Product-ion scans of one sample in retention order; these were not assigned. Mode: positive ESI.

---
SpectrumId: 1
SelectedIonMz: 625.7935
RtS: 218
mass: [457.206,477.990,535.761,536.262,540.004,541.008,622.030,623.031,624.033,625.792]
relInt: [75,50,170,108,112,89,611,999,178,51]

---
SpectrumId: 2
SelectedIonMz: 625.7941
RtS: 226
mass: [477.990,535.763,540.003,541.009,558.017,616.788,617.292,622.029,623.032,624.035]
relInt: [54,56,100,97,46,42,40,547,999,183]

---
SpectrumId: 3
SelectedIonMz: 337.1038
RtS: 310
mass: [86.094,112.076,137.060,138.064,138.092,163.079,290.175,291.179]
relInt: [41,80,614,93,88,43,999,232]

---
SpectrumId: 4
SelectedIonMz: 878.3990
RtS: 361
mass: [308.126,309.129,326.136,593.262]
relInt: [999,187,155,37]

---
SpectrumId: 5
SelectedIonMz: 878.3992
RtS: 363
mass: [308.126,309.129,326.136,593.262]
relInt: [999,186,144,32]

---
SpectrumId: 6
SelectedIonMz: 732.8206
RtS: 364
mass: [305.116,308.130,314.120,447.686,448.187,448.692,456.688,457.191,590.251,590.761]
relInt: [196,155,223,999,754,165,568,335,168,96]

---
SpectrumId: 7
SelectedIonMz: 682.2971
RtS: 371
mass: [216.074,217.080,308.127,397.161,398.166]
relInt: [135,42,69,999,264]

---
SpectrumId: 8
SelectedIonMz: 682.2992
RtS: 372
mass: [216.075,217.082,308.126,397.162,398.164,399.173]
relInt: [187,36,74,999,201,34]

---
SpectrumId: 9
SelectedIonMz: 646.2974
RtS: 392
mass: [334.142,335.144,336.157,337.106,337.161,352.152]
relInt: [999,195,176,56,32,56]

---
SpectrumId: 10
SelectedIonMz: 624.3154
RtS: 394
mass: [112.075,199.076,227.070,228.073,312.159,313.162,477.989,540.006,558.017,622.029]
relInt: [71,36,325,47,540,107,43,105,37,999]

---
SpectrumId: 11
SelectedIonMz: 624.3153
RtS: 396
mass: [112.076,169.064,199.075,227.070,228.074,312.159,313.163,477.991,540.006,622.029]
relInt: [127,46,43,344,50,614,127,33,88,999]

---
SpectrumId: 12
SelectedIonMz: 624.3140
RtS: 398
mass: [112.076,227.070,312.159,313.163,477.990,540.006,558.015,622.028]
relInt: [35,92,155,30,35,88,31,999]

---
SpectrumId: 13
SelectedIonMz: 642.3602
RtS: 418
mass: [152.069,170.078,188.091,206.102,220.037,339.290,340.293,558.318,559.323,588.328]
relInt: [173,94,388,82,97,999,249,327,125,81]

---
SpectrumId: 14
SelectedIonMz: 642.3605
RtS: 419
mass: [140.070,152.069,188.093,206.102,220.040,339.290,340.292,540.310,558.320,559.322]
relInt: [113,85,315,91,76,999,257,107,293,145]

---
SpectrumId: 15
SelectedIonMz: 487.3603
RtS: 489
mass: [487.297,487.361]
relInt: [45,999]

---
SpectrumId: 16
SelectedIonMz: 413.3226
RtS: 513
mass: [131.046,135.044,337.209,413.324]
relInt: [50,169,91,999]

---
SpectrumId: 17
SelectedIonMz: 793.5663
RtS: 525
mass: [184.070,793.563]
relInt: [76,999]

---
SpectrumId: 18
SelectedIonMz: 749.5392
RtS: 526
mass: [184.075,749.540]
relInt: [23,999]

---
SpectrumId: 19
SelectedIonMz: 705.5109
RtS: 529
mass: [184.069,705.514]
relInt: [43,999]

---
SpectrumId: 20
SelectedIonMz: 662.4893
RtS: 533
mass: [622.025,662.490]
relInt: [329,999]

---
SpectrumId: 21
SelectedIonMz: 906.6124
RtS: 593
mass: [220.038,283.998,304.077,305.981,603.536,604.538,605.547,822.560,823.565,906.607]
relInt: [71,41,72,119,999,523,89,51,52,42]

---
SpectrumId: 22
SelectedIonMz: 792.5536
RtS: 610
mass: [184.074,185.078,267.271,310.308,341.304,354.282,651.534,652.539,653.544]
relInt: [328,33,40,70,51,56,999,501,91]

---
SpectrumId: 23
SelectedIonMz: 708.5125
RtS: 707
mass: [439.199,495.266,496.273,551.329,552.332,607.390,608.398,663.451,664.458,665.457]
relInt: [114,710,270,999,290,955,370,808,441,127]

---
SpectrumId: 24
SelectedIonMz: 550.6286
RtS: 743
mass: [550.562,550.629]
relInt: [52,999]

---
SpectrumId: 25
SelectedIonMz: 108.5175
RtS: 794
mass: [57.937,72.939,97.010,102.953,106.015]
relInt: [764,299,999,343,485]

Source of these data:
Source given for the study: food metagenome
Mass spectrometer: maXis
Preparation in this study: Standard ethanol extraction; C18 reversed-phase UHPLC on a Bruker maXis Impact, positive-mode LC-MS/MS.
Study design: Untargeted metabolomics of diverse complex food samples, including condiments, sauces, spices and sweeteners, extracted with ethanol. The study is a survey of food chemistry with no designed group comparison.
Sample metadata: extract: ethanol; material: Ground fresh Chili Paste; method: C18 RP-UHPLC, positive mode, maXis Impact
Title: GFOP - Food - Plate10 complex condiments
